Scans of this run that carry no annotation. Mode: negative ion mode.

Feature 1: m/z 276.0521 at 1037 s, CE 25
276.0531 (41), 208.0644 (999), 163.0695 (31), 84.0743 (32)

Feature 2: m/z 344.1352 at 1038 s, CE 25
252.9768 (718), 250.0534 (999), 242.7774 (832), 208.0646 (832), 205.9425 (791), 167.2039 (836), 79.0470 (649)

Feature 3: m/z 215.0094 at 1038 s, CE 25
215.0092 (999), 182.8588 (7)

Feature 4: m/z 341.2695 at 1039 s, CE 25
341.2708 (218), 313.2378 (163), 301.2431 (253), 301.2012 (471), 297.2423 (568), 283.2632 (318), 281.0880 (423), 280.9124 (130), 239.0395 (371), 181.8591 (147), 89.0232 (223), 75.0076 (999)

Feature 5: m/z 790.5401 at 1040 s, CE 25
790.5338 (541), 549.3666 (122), 480.3096 (225), 327.2323 (999), 283.2652 (495), 283.2373 (219), 255.2317 (132), 229.1945 (126), 228.9174 (149), 144.9831 (110), 79.0779 (119), 77.9672 (116)

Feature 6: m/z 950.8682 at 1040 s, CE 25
373.6946 (481), 319.9835 (482), 301.2448 (772), 301.2092 (999), 195.8800 (409), 168.0510 (467), 128.0803 (442)

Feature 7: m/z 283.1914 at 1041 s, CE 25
283.1955 (999), 265.1799 (290), 239.2016 (108), 221.1916 (85), 211.2072 (102), 163.1117 (79), 82.9472 (92)

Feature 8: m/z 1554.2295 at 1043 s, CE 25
640.6615 (320), 301.2149 (885), 197.2078 (371), 126.2138 (299), 110.1413 (253), 99.2175 (287), 94.2455 (328), 90.8397 (319), 80.8624 (290), 78.9578 (999)

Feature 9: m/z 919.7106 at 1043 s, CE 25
873.7109 (460), 741.6131 (999), 301.2448 (260), 301.2081 (252), 136.9904 (139), 104.0041 (133)

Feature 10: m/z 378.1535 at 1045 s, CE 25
378.1528 (999), 319.2331 (222), 301.2222 (586), 293.1773 (571), 291.8005 (215), 236.1040 (444), 226.7373 (759), 221.1549 (232)

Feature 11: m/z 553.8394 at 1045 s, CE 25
431.2287 (635), 290.8544 (960), 246.8670 (656), 183.9889 (564), 162.9322 (999), 100.9967 (549)

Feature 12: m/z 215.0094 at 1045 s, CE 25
215.0092 (999), 182.8584 (10)

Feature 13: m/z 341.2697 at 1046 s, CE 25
341.2716 (285), 312.0360 (147), 301.2371 (449), 297.2426 (576), 283.2640 (337), 281.0877 (268), 239.0421 (219), 222.8387 (145), 158.9734 (127), 82.0195 (109), 75.0074 (999)

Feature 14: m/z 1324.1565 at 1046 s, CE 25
724.6023 (179), 301.2241 (999), 215.9203 (146), 140.0753 (146)

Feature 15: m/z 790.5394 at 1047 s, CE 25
790.5318 (549), 480.3107 (262), 405.1472 (115), 384.6636 (116), 359.9378 (126), 327.2336 (999), 301.2240 (130), 283.2661 (415), 283.2402 (322), 255.2319 (181), 228.9150 (189)

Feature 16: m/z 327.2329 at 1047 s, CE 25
301.2321 (563), 283.2422 (999), 219.8394 (304), 93.1112 (260), 75.0077 (742)

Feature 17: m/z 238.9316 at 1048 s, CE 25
206.9406 (101), 195.1739 (83), 195.1385 (399), 151.1109 (86), 151.0748 (68), 112.9846 (75), 102.9557 (999)

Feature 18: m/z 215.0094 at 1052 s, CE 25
215.0092 (999), 182.8592 (11)

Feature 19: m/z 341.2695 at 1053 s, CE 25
341.2711 (242), 323.7750 (121), 313.2407 (125), 301.2229 (148), 299.0990 (163), 297.2442 (609), 283.2637 (349), 281.0883 (269), 239.0407 (320), 222.8416 (359), 208.0122 (114), 158.9745 (245), 119.0354 (115), 118.8857 (127), 115.9200 (277), 75.0075 (999)

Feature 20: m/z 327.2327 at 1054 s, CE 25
301.2391 (766), 301.2060 (841), 283.2429 (999), 144.8912 (465), 75.0078 (895)

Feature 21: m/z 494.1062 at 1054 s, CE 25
494.1051 (783), 458.1295 (999), 456.1339 (524), 331.2158 (106), 301.2344 (436), 245.2932 (116), 222.8492 (248), 220.8530 (140), 168.8060 (99), 110.9471 (100)

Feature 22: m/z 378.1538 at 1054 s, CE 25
378.1567 (894), 301.2200 (511), 293.1784 (999), 236.1064 (382)

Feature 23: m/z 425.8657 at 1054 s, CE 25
402.1194 (362), 301.2187 (746), 227.0708 (999), 221.9020 (870), 176.2274 (408), 102.9549 (564)

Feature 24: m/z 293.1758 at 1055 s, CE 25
293.1778 (614), 249.1857 (98), 236.1329 (26), 236.1051 (999), 236.0774 (24), 221.1542 (706), 221.1293 (25), 220.1460 (161), 208.0641 (155), 193.1592 (149)

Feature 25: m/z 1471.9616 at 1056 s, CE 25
1471.9658 (999), 497.5296 (182), 309.1043 (186), 301.2100 (550), 279.2337 (847), 217.8608 (175), 152.8732 (199)

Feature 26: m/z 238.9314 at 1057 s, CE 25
227.8093 (136), 195.1381 (506), 195.1018 (126), 151.1113 (89), 104.8492 (80), 102.9557 (999)

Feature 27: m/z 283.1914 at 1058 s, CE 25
265.1807 (999), 221.1914 (902), 151.0247 (491)

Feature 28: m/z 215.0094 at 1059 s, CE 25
215.0092 (999), 182.8593 (11)

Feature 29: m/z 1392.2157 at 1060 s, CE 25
166.1627 (769), 165.2980 (999), 136.3843 (757)

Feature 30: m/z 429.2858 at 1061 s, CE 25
385.4311 (344), 384.7141 (307), 358.3068 (320), 301.2401 (999), 301.1993 (712), 293.1797 (443), 110.9359 (300), 102.0134 (284), 99.0074 (531), 83.0487 (701)

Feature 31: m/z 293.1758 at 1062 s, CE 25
293.1777 (661), 249.1857 (85), 236.1049 (999), 236.0771 (33), 221.1542 (727), 220.1462 (162), 208.0645 (155), 193.1594 (174)

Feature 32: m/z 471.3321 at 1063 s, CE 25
471.3253 (518), 301.2414 (999), 255.2328 (741), 229.2759 (578), 215.9141 (515), 148.0440 (495), 144.9021 (596), 113.0236 (979), 97.0650 (772)

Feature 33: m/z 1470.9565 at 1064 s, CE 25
415.2239 (270), 301.2245 (397), 300.9499 (196), 279.2324 (999), 227.0747 (614), 212.8959 (226), 120.0216 (185)

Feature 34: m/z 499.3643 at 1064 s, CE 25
499.3690 (645), 404.9414 (624), 318.6816 (486), 301.2091 (999), 255.2334 (950), 187.0964 (553), 125.0964 (929)

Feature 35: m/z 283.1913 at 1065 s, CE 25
283.1952 (999), 265.1813 (165), 239.2040 (116), 230.2116 (62), 221.1920 (114)

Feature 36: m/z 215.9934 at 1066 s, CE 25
215.9929 (999), 172.0031 (5), 157.8623 (7), 144.0079 (19), 125.8726 (5)

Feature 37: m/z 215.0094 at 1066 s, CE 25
215.0092 (999), 182.8587 (14)

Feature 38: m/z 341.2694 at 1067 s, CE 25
341.2708 (235), 313.2373 (158), 297.2432 (583), 283.2641 (266), 281.0879 (187), 239.0406 (313), 222.8400 (312), 158.9741 (200), 115.9190 (197), 79.0772 (115), 75.0075 (999)

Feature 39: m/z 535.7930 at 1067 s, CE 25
334.9889 (582), 329.7863 (999), 230.0142 (671), 205.1069 (513), 123.1584 (561)

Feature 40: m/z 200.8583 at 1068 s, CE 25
200.8583 (999), 184.8563 (29), 183.1022 (107), 183.0660 (61), 158.9749 (51), 158.8922 (187), 157.1230 (44), 157.0861 (75), 139.1120 (152), 139.0757 (86), 115.9195 (55), 99.9247 (161), 97.0284 (40), 84.0812 (22), 83.0491 (24)

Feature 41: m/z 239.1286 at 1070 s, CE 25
239.1273 (565), 195.1383 (704), 195.1038 (148), 164.8940 (132), 151.1119 (109), 110.9365 (124), 109.0246 (106), 102.9557 (999)

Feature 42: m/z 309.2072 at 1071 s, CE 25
293.2110 (881), 267.2329 (195), 267.1977 (240), 222.8489 (436), 174.9557 (609), 158.9736 (227), 149.0963 (999)

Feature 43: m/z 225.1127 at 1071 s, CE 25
225.1122 (999), 207.1023 (142), 192.8895 (194), 191.0990 (93), 181.1586 (155), 181.1226 (259), 178.8333 (171), 164.8947 (292), 163.8865 (149), 153.1278 (107), 148.8997 (100), 140.0087 (89), 99.9250 (156)

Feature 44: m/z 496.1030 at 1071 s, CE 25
496.1010 (708), 460.1261 (545), 458.1297 (999), 252.2697 (128), 222.8485 (233), 171.1378 (177), 137.9299 (123), 97.9277 (122)

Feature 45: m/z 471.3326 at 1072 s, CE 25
471.3385 (700), 255.2312 (865), 113.0235 (999), 110.9428 (629)

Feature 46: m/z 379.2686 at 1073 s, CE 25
318.8423 (349), 301.2107 (999), 174.9556 (858), 146.9631 (301), 111.9124 (385)

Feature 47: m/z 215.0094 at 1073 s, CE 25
215.0093 (999), 182.8590 (16)

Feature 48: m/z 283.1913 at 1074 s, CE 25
265.1808 (999), 240.8701 (402), 239.2010 (699), 221.1902 (525)

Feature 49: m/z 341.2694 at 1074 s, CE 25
341.2711 (227), 301.2139 (238), 297.7534 (101), 297.2438 (463), 283.2642 (258), 281.0868 (227), 253.1449 (95), 239.0428 (205), 222.8399 (127), 207.9213 (125), 197.2221 (111), 144.8968 (134), 75.0075 (999)

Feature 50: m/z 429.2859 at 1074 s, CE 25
359.9506 (425), 293.7580 (422), 197.2203 (369), 113.0234 (408), 110.9358 (432), 99.0076 (999), 83.0490 (814)

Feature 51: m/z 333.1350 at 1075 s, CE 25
328.1053 (52), 301.2342 (67), 265.1477 (999), 257.9532 (56), 242.8235 (73), 227.1962 (103), 227.1715 (100), 190.9352 (49), 151.0806 (50), 112.9850 (73), 86.8940 (49)

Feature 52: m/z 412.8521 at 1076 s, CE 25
356.8628 (999), 301.2390 (572), 301.2066 (577), 147.8771 (494)

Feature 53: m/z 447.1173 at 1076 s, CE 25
426.3407 (999), 235.7868 (948), 172.0978 (962), 143.9381 (869), 118.1142 (970), 110.9413 (922), 94.9134 (936)

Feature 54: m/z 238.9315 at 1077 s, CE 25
206.9427 (142), 195.1754 (125), 195.1379 (438), 195.1031 (132), 151.1120 (173), 102.9557 (999), 101.1246 (96), 89.1161 (99)

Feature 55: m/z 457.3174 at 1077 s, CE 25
301.2347 (865), 301.1999 (551), 84.8788 (287), 83.0491 (999)

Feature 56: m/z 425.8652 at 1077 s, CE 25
301.2316 (999), 225.0660 (805), 86.9278 (916), 85.4025 (741)

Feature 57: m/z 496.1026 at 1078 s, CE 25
496.1013 (665), 460.1294 (714), 458.1290 (999), 389.1858 (117), 344.7862 (114), 334.3748 (99), 224.8470 (199), 222.8501 (237), 144.9047 (134), 75.0609 (112)

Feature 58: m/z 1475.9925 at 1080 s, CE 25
749.9866 (301), 415.2230 (334), 301.2325 (484), 279.2318 (999), 152.9947 (335)

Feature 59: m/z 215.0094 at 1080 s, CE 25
215.0092 (999), 182.8591 (19)

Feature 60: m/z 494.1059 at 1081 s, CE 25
494.1063 (700), 458.1290 (999), 456.1316 (476), 222.8500 (233), 220.8526 (108)

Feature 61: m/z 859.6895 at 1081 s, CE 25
799.6642 (999), 620.7068 (118), 426.8588 (120), 400.2798 (144), 301.2185 (412), 277.8298 (101), 265.9999 (121), 168.0402 (155)

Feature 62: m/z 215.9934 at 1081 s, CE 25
215.9929 (999), 157.8620 (7), 144.0081 (23), 125.8718 (7)

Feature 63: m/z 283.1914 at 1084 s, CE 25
265.1811 (999), 239.1998 (449), 221.1924 (492), 196.9025 (254)

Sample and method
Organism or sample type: Mus musculus
Instrument: Thermo Q Exactive Plus Orbitrap
Sample: time: 3 h NAC; genotype: wild type; method: negative mode, reversed phase C18; treatment: 24 h fasting then N-acetylcysteine; material: liver; chromatography: Reversed phase; ACQUITY UPLC CSH C18 (100 x 2.1mm,1.7um)
Title: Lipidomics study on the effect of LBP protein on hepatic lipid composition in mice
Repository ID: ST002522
